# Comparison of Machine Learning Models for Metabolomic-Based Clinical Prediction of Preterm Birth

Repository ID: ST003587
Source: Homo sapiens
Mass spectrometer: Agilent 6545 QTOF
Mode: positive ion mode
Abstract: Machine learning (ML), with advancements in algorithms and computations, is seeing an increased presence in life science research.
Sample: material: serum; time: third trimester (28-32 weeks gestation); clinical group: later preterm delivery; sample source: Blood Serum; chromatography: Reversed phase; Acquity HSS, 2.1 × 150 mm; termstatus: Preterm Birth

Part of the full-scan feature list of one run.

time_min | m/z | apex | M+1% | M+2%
10.59 | 537.338 | 7.9e2 | - | -
10.59 | 397.197 | 5.5e2 | - | -
10.59 | 592.879 | 9.7e2 | 38 | -
10.59 | 289.213 | 3.7e2 | - | -
10.61 | 459.789 | 4.6e2 | 59 | -
10.62 | 317.208 | 6.1e2 | - | -
10.62 | 592.378 | 1.4e3 | - | -
10.62 | 493.311 | 5.9e2 | - | -
10.62 | 589.900 | 4.9e2 | - | -
10.62 | 401.265 | 4.2e2 | - | -
10.63 | 472.827 | 8.3e2 | 52 | -
10.63 | 399.198 | 7.7e2 | 32 | -
10.63 | 449.286 | 6.7e2 | - | -
10.63 | 405.259 | 5.6e2 | - | -
10.63 | 361.234 | 5.0e2 | - | -
10.63 | 114.956 | 3.6e2 | - | -
10.64 | 236.163 | 1.4e3 | - | -
10.64 | 57.069 | 4.3e2 | - | -
10.65 | 259.064 | 6.1e2 | - | -
10.66 | 421.231 | 2.2e3 | 16 | -
10.66 | 161.096 | 1.0e3 | - | -
10.66 | 296.153 | 9.6e2 | - | -
10.66 | 299.161 | 7.1e2 | - | -
10.66 | 399.249 | 6.8e2 | - | -
10.66 | 300.090 | 5.3e2 | - | -
10.66 | 316.666 | 5.0e2 | - | -
10.66 | 590.401 | 3.6e2 | - | -
10.66 | 140.951 | 7.0e2 | - | -
10.66 | 138.980 | 4.0e2 | - | -
10.67 | 464.312 | 1.0e3 | - | -
10.67 | 366.138 | 1.2e3 | - | -
10.67 | 158.067 | 4.2e2 | - | -
10.68 | 78.999 | 4.3e2 | - | -
10.70 | 283.223 | 7.0e2 | - | -
10.71 | 693.474 | 1.3e3 | 34 | -
10.71 | 687.437 | 4.0e2 | - | -
10.72 | 570.365 | 1.6e3 | 59 | -
10.72 | 568.389 | 3.9e2 | - | -
10.72 | 503.354 | 3.6e2 | - | -
10.74 | 371.275 | 8.6e2 | - | -
